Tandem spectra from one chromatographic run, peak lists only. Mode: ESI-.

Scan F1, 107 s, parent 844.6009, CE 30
61.9883=1
179.0623=1
630.5787=1
655.4850=1
682.4529=2
750.5131=2
770.5852=3
784.6132=16
794.5580=2
794.6168=2
797.6180=3
803.6057=2
808.6249=21
810.5704=3
810.5884=1
810.6393=24
810.6749=3
810.6959=1
844.6049=100

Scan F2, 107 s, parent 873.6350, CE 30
61.9879=61
103.0013=6
116.9277=2
709.5157=1
720.5138=3
769.5767=2
769.6025=4
811.6315=1
813.6396=5
813.6632=17
823.5926=3
844.5735=3
844.5959=5
844.6336=6
870.8423=3
873.6388=100

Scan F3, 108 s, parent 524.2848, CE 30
78.9595=3
89.0243=3
143.0345=1
143.0722=2
155.0674=1
161.0451=4
192.0077=3
227.2049=3
228.1980=2
244.1829=1
255.2116=1
273.2231=25
291.2254=2
317.2124=14
330.2185=2
331.2652=27
335.2233=100
335.2724=1
377.2328=2
395.2562=21
467.2585=1
522.6204=1

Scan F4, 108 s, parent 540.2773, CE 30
109.0649=2
111.0494=1
112.0402=2
115.0389=1
137.0589=2
142.9909=3
155.0714=9
155.1094=2
161.0417=2
167.0721=6
169.0845=4
177.1304=1
179.1384=4
181.0865=2
185.0794=2
195.1378=8
221.1591=2
271.1964=1
307.1059=3
333.2044=4
335.2216=3
351.1442=3
351.2154=100
395.2533=2
513.2473=5
513.2902=2
524.2851=13
524.2980=7

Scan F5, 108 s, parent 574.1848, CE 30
61.9882=10
112.0132=1
112.0238=1
112.0357=2
124.0391=3
142.0493=4
153.0244=2
156.0660=52
185.0423=28
196.0234=2
198.0425=4
208.0591=4
210.0406=13
212.0546=5
224.0929=4
226.0735=6
276.1942=2
277.2181=1
278.2101=1
331.0801=3
339.0891=1
342.1163=9
353.0880=2
367.1093=20
385.1216=100
385.1737=2
514.2332=1
514.2826=2

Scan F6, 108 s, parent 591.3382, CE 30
393.2373=4
514.2847=6
532.2963=5
562.5378=1
564.3271=100
591.3393=50

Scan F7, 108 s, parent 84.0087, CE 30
40.0209=100

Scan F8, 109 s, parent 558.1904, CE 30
126.0546=29
152.0335=2
155.0657=1
166.0152=1
180.0316=2
184.0602=2
192.0643=4
199.0575=4
210.0386=3
212.0548=3
219.0678=1
226.0659=3
236.0887=2
258.0594=1
284.0579=1
291.0631=2
323.0799=2
337.0927=2
369.1244=100

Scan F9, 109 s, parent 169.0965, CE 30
96.9618=100
125.0632=85

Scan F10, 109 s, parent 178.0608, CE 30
107.0622=100

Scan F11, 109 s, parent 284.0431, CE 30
59.0143=2
79.9573=4
94.9804=100

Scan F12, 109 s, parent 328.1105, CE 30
65.9993=3
95.0593=35
96.9618=12
112.0405=38
138.9846=11
139.0495=100
141.0033=22

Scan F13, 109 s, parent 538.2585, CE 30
57.0338=2
57.9766=2
85.0310=1
109.0629=1
111.0458=1
115.0411=4
121.0671=2
127.0428=2
143.0251=2
151.1152=4
153.0513=3
155.0686=15
161.0392=5
163.1088=7
165.1223=2
167.0710=1
169.0844=4
179.0735=2
180.0438=2
203.1460=2
253.0187=2
269.1877=3
287.2096=3
305.0796=5
313.1771=3
331.1890=11
349.1960=100

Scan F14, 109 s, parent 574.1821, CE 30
61.9890=5
112.0161=3
112.0396=2
124.0397=3
142.0489=5
148.0074=2
152.0343=4
153.0326=1
156.0653=56
170.0439=3
185.0434=32
196.0233=3
208.0487=1
208.0588=3
210.0382=11
212.0534=6
222.0816=2
224.0943=4
226.0698=6
244.0808=2
296.0774=2
307.0583=3
331.0747=3
342.1168=7
353.1061=2
358.0891=4
367.1116=23
385.1206=100

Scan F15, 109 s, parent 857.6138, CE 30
61.9890=10
736.5392=3
768.5248=2
780.5744=4
782.6049=12
782.6465=2
783.5163=3
783.5582=4
783.5854=2
783.6092=14
796.6194=6
797.6342=100
797.7684=3
807.6164=6
810.6541=3
857.6063=38

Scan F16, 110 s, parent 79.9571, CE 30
79.9570=100

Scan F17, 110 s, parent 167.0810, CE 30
80.9640=100

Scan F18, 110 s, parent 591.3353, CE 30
375.2283=1
393.2363=5
514.2872=6
532.2990=4
564.3284=100
591.3384=48

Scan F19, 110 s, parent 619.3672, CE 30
421.2635=3
542.3196=7
560.3270=7
564.3274=1
591.3363=1
592.3593=100
619.3666=77

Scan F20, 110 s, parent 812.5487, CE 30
614.4545=1
616.5742=1
632.5876=1
735.4949=1
738.5187=1
752.5624=3
753.5274=1
785.5064=1
785.5374=8
785.6094=1
796.6370=3
812.5566=100

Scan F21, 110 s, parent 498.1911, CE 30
70.0289=5
73.0281=4
120.0126=2
144.9991=4
148.0084=13
161.0409=11
166.0167=27
191.1130=4
212.0527=35
217.1293=5
233.1106=6
238.0309=5
238.0475=18
261.1094=17
265.1404=5
277.1019=8
277.1143=14
279.1189=15
282.0980=14
283.0782=3
291.0673=5
305.2364=9
309.1309=100
309.1680=9
309.2050=14
310.0927=26
337.0986=15
358.0945=4

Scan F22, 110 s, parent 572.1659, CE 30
59.0168=1
61.9887=7
65.9955=5
85.0285=2
112.0397=100
138.0545=1
249.0843=5
253.0952=17
254.0879=4
254.1031=3
258.0618=78
263.0743=3
275.2001=36
276.2049=42
339.1166=10
383.2672=7
545.3333=3

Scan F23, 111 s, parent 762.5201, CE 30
546.4726=17
688.4338=7
688.5133=15
726.5157=12
726.5416=60
726.5665=100

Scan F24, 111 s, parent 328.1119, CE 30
40.0214=11
95.0601=76
96.0066=13
112.0383=95
138.0185=12
138.9739=8
139.0529=100
141.0045=20

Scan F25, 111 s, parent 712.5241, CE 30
59.0139=1
89.0248=1
113.0220=1
119.0335=1
179.0544=2
509.4573=1
514.4597=1
532.1702=3
532.4687=10
550.4810=4
608.1820=5
610.2004=2
640.2114=1
685.4893=15
685.5318=1
712.5294=100

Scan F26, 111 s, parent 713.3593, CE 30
89.0229=1
331.2587=3
335.2320=3
395.2425=2
510.4650=3
524.1764=7
524.2869=100
524.3150=4
524.3313=3
532.1793=1
532.4724=10
533.1662=14
533.1882=1
533.4738=13
533.5000=3
551.4702=4
551.4933=4
565.1992=3
609.1937=21
686.4987=58

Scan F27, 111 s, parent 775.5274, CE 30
61.9890=47
546.4896=7
586.3513=20
715.5465=68
726.5490=57
726.5927=57
775.5390=100

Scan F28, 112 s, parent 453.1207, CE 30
109.0377=1
153.0296=100
220.0750=2

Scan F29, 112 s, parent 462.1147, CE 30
70.0290=5
120.0121=4
148.0060=100
196.0342=2
401.2392=1

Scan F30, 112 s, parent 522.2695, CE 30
83.0441=1
89.0217=1
143.0336=3
149.0962=1
153.0036=3
161.0439=6
184.0748=2
227.0283=1
253.1911=4
271.2052=35
271.2288=1
289.2115=1
293.2450=9
294.2500=10
297.1887=2
315.1963=24
329.2375=3
329.2590=1
333.2047=100
393.2291=1
522.2698=3

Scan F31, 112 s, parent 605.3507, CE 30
271.2104=2
490.3322=60
528.3254=13
560.3284=4
578.3457=100
605.3596=29

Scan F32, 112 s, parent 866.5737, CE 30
327.2303=2
329.2469=11
633.4108=4
677.3555=6
677.3894=8
677.4261=3
703.4593=5
726.5363=2
726.5627=14
745.4461=7
780.5860=1
791.5457=12
792.4969=4
792.5596=100
792.5988=9

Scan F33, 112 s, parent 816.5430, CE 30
59.0152=2
75.0106=5
103.0033=41
619.3748=1
691.3542=1
712.5349=100
712.6094=4
742.5199=21
754.5702=11
754.5951=3
755.5895=6
756.5739=24
756.6064=8
766.5394=7
766.5763=11
784.5278=15
784.5663=9
789.5093=6

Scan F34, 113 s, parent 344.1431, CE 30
61.9890=8
65.0290=14
65.9976=4
84.0807=4
99.0065=11
103.0266=7
105.0441=4
111.0428=9
115.0262=9
128.0725=92
129.0156=7
138.0537=94
156.0552=4
175.0217=3
182.0333=21
185.1655=3
186.1627=12
201.0593=18
228.0768=100

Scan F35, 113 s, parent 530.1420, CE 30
98.0058=7
112.0380=15
142.0478=6
148.0042=100
154.0459=12
161.0347=9
166.0108=31
191.0121=3
198.0391=55
212.0520=68
216.0584=7
238.0363=29
244.0715=13
244.0858=50
278.0626=4
282.0982=30
310.0915=46
333.2045=13
337.1023=44
349.1071=49
486.2952=21

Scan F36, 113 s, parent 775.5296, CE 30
61.9877=100
437.2860=3
535.4911=13
714.5667=4
715.4991=8
715.5455=78

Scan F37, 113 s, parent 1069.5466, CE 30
790.5865=1
1069.5520=100

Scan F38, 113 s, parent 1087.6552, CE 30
103.0003=2
103.0085=2
292.0641=5
709.5320=10
735.5289=24
751.5490=5
779.5921=8
794.5784=24
794.6014=21
794.6420=8
898.5411=6
898.6072=100
898.6513=10
983.5651=6
1069.5082=22
1069.5447=42
1069.5835=48

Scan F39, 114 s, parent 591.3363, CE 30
393.2380=4
514.2952=7
532.3027=7
564.3269=100
591.3396=59

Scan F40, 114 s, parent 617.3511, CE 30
401.2460=1
419.2542=5
464.3029=1
464.3293=2
488.3203=1
532.3038=2
540.2991=4
558.3146=4
564.3359=2
590.3430=100
591.3366=2
617.3531=77

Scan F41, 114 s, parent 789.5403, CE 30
61.9876=100
464.3051=6
546.4905=9
707.4908=10
726.5168=4
726.5526=59
726.5773=6
729.5532=21
789.5286=81

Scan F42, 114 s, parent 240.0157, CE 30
41.9982=19
61.9889=23
67.0173=16
71.0132=41
79.9602=26
85.0272=45
97.0275=100
109.0350=40
122.0218=53
124.0395=54
130.0906=11
136.0383=45
136.9914=62
148.0365=24
148.0411=47
196.0566=14
224.0213=43

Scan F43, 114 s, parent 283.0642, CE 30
75.0099=100
99.0421=3
103.0019=32
158.0790=7

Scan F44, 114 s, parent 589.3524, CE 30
61.9894=8
75.0069=4
103.0040=28
129.0101=11
142.0495=6
156.0688=13
173.0004=10
184.0597=17
185.0700=10
212.0581=11
222.0838=15
293.2184=17
391.2160=10
400.1360=73
464.2585=16
464.3170=100
485.1951=17
490.3214=19
490.3388=22
508.3178=11
527.2557=52
544.3229=12
544.3318=35
545.2334=29
562.3106=12
562.3494=83
589.3480=70

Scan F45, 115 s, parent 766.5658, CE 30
301.2229=2
303.2293=9
317.2084=1
480.3112=1
480.3321=1
480.3452=2
574.3101=1
692.4679=2
728.5562=1
766.5652=100

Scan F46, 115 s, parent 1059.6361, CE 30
75.0082=2
103.0034=9
291.9755=1
292.0678=1
301.2180=1
397.1297=4
681.4868=6
699.3144=1
699.3438=7
699.3785=5
707.4977=12
708.5248=6
751.5502=5
766.5768=15
766.6111=1
867.7784=2
870.5854=100
955.5409=4
955.5837=6
1059.6295=3
1059.6495=3

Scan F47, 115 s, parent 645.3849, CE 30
75.0111=4
103.0003=15
585.3562=7
618.3746=77
618.4046=15
645.3882=100

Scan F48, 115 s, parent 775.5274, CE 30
61.9893=59
618.3735=3
645.4068=3
714.5560=21
715.5419=100
775.5294=99

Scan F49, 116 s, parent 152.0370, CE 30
79.9585=100
93.0352=9
122.0374=11
152.0341=3

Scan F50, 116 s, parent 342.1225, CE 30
59.0149=1
109.0762=39
112.0165=6
126.0556=100
152.9820=4
153.0642=22
156.0624=12

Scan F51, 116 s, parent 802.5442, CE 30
279.2315=2
303.2303=4
466.3176=1
712.5350=7
728.5497=10
728.5803=1
750.5042=3
750.5387=9
752.5538=100
784.5382=3
802.5427=11

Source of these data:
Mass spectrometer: ABI Sciex 6600 TripleTOF
Study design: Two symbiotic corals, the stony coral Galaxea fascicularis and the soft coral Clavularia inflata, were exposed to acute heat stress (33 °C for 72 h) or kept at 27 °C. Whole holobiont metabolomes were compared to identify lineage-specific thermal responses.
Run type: pooled QC
Method: HILIC, negative mode
Sample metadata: material: Holobiont; sample source: holobiont; chromatography: HILIC; ACQUITY UPLC BEH Amide (100 x 2.1mm,1.7um)
Title: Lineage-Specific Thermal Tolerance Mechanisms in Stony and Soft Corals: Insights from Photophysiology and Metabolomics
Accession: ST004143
